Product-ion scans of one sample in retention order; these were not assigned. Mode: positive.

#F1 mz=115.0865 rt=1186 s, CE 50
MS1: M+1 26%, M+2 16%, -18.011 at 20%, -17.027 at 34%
(70.065 1.000) | (115.087 0.104)

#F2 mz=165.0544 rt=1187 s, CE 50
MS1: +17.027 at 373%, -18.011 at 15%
(123.044 1.000) | (95.049 0.726) | (120.081 0.558) | (119.049 0.404)

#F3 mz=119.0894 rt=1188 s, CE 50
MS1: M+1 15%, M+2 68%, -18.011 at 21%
(73.084 1.000) | (47.061 0.536) | (72.080 0.435) | (43.997 0.408) | (109.988 0.365)

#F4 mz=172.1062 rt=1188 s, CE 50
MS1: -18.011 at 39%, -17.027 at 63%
(126.101 1.000) | (49.899 0.601) | (121.004 0.595) | (84.065 0.587)

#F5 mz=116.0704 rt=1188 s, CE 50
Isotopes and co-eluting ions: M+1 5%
(70.065 1.000) | (116.071 0.226)

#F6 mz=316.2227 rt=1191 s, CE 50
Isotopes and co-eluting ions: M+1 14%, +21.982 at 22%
(228.415 1.000) | (72.081 0.494) | (161.909 0.312) | (177.362 0.307) | (146.249 0.303) | (51.342 0.302) | (175.469 0.300) | (74.743 0.297)

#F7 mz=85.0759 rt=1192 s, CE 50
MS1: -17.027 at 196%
(73.044 1.000) | (44.748 0.903)

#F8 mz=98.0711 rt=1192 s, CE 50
(70.065 1.000) | (98.071 0.782) | (42.491 0.207)

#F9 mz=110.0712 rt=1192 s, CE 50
(110.071 1.000) | (106.904 0.524)

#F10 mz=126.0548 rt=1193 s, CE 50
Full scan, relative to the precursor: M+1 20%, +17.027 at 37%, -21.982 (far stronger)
(126.055 1.000) | (70.065 0.417) | (115.887 0.327) | (79.955 0.326)

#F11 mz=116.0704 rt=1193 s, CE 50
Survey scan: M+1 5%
(70.065 1.000) | (116.071 0.210)

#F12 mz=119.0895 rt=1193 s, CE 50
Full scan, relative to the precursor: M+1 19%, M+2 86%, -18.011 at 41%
(73.084 1.000) | (42.962 0.321) | (41.195 0.315)

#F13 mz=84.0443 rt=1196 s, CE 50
(56.049 1.000) | (84.044 0.928) | (41.500 0.136) | (60.490 0.127) | (81.661 0.124)

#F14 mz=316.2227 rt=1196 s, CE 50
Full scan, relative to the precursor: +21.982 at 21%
(91.027 1.000) | (52.037 0.981) | (109.907 0.878) | (64.090 0.853)

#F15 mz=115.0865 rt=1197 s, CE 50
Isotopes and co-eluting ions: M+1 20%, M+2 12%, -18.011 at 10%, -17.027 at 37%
(70.065 1.000) | (115.087 0.137) | (84.691 0.041)

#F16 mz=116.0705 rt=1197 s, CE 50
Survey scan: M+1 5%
(70.065 1.000) | (116.071 0.228)

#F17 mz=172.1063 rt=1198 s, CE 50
(126.101 1.000) | (71.232 0.434) | (148.641 0.405) | (130.059 0.356) | (129.780 0.333) | (139.923 0.331) | (48.886 0.329)

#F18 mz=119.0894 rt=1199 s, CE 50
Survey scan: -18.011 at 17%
(73.084 1.000) | (103.055 0.387) | (56.624 0.351) | (41.552 0.345)

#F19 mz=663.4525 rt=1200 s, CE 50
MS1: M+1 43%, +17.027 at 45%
(495.267 1.000) | (327.078 0.668) | (439.204 0.407) | (383.145 0.346) | (251.046 0.228) | (252.775 0.166)

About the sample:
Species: Escherichia coli
MS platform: Thermo Orbitrap Exploris 240
Time: 2 h
Treatment: untreated growth control
Material: culture supernatant
Strain: clinical isolate
Run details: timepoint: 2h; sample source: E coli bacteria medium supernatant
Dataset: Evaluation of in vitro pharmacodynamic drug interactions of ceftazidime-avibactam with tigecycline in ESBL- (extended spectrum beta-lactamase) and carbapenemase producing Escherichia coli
